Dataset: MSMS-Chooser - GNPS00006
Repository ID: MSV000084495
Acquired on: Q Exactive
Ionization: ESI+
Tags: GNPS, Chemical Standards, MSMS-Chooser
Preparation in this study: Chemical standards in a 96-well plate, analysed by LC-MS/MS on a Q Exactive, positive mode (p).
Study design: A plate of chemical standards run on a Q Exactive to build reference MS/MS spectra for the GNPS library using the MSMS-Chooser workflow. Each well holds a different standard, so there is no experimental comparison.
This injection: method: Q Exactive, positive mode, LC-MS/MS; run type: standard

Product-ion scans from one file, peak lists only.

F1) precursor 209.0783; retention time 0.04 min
{57.0706, 2} {84.9603, 4} {86.0971, 2} {100.1125, 3} {102.9709, 2} {109.0652, 2} {115.1430, 2} {121.1019, 2} {126.1283, 2} {127.9577, 2} {136.0458, 2} {149.0601, 2} {153.0912, 2} {191.0682, 3} {209.0788, 100}

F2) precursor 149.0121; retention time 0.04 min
{84.9604, 100} {102.9708, 17} {121.0288, 21} {121.1016, 5}

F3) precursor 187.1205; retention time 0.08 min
{56.9656, 19} {60.8853, 5} {70.0659, 9} {84.9604, 39} {125.8497, 6} {129.1706, 5} {159.0342, 7} {160.9861, 8} {173.0655, 7} {175.0017, 88} {176.9808, 20} {177.0436, 8} {187.1208, 100}

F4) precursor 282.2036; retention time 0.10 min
{84.9605, 5} {250.1781, 100} {282.2046, 45}

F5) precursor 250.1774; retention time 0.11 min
{73.8945, 5} {74.0139, 4} {84.9603, 17} {88.0304, 4} {98.9850, 7} {126.1282, 7} {146.1424, 5} {153.1329, 5} {207.1369, 5} {222.9408, 6} {250.1777, 100}

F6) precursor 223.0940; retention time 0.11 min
{55.9513, 3} {56.9658, 4} {58.0804, 4} {72.0815, 3} {84.9605, 9} {125.0214, 4} {135.1329, 4} {163.0730, 12} {165.0903, 4} {223.0944, 100}

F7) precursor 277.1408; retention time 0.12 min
{57.0708, 3} {92.8880, 3} {92.9733, 3} {139.9687, 3} {163.0277, 3} {175.9573, 3} {181.9743, 4} {233.0703, 4} {235.1696, 6} {262.9290, 16} {272.7872, 3} {277.1414, 100}

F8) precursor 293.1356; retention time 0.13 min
{61.0341, 4} {83.0455, 4} {90.9773, 4} {135.8827, 4} {136.9122, 4} {220.9672, 4} {233.1055, 4} {233.1161, 7} {235.0942, 11} {241.0647, 4} {293.1361, 100}

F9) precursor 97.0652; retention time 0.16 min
{55.0551, 5} {55.9353, 19} {55.9462, 7} {56.9431, 52} {69.0343, 5} {69.0707, 9} {72.9379, 100} {79.0550, 12} {90.9484, 15} {97.0654, 90}

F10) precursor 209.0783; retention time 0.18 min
{51.8994, 2} {51.9214, 2} {53.9266, 2} {57.0047, 2} {58.0871, 2} {66.0489, 2} {84.9605, 4} {86.0971, 3} {86.9107, 2} {95.0861, 2} {99.0810, 2} {132.8382, 2} {142.1569, 2} {153.0915, 2} {161.9284, 2} {191.0679, 4} {209.0788, 100}

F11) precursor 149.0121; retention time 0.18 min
{65.0394, 5} {84.9604, 100} {93.0704, 5} {102.9709, 19} {120.9812, 5} {121.0288, 18}

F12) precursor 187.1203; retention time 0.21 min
{53.0528, 4} {56.9657, 10} {59.9667, 4} {70.0660, 13} {76.8979, 4} {78.0305, 4} {84.9604, 45} {102.9707, 6} {160.9856, 6} {170.0222, 6} {172.9772, 6} {175.0017, 100} {176.9387, 7} {176.9811, 18} {187.1203, 7}

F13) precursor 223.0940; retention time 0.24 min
{71.0143, 4} {84.9604, 13} {86.9444, 5} {163.0733, 10} {165.0525, 5} {165.0895, 5} {166.9310, 4} {199.9658, 6} {223.0943, 100}

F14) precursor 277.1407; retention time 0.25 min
{51.8997, 4} {52.9562, 3} {69.0386, 3} {84.9603, 4} {99.9835, 3} {178.1765, 4} {235.1697, 4} {252.9453, 7} {262.9286, 15} {267.0005, 4} {277.1413, 100}
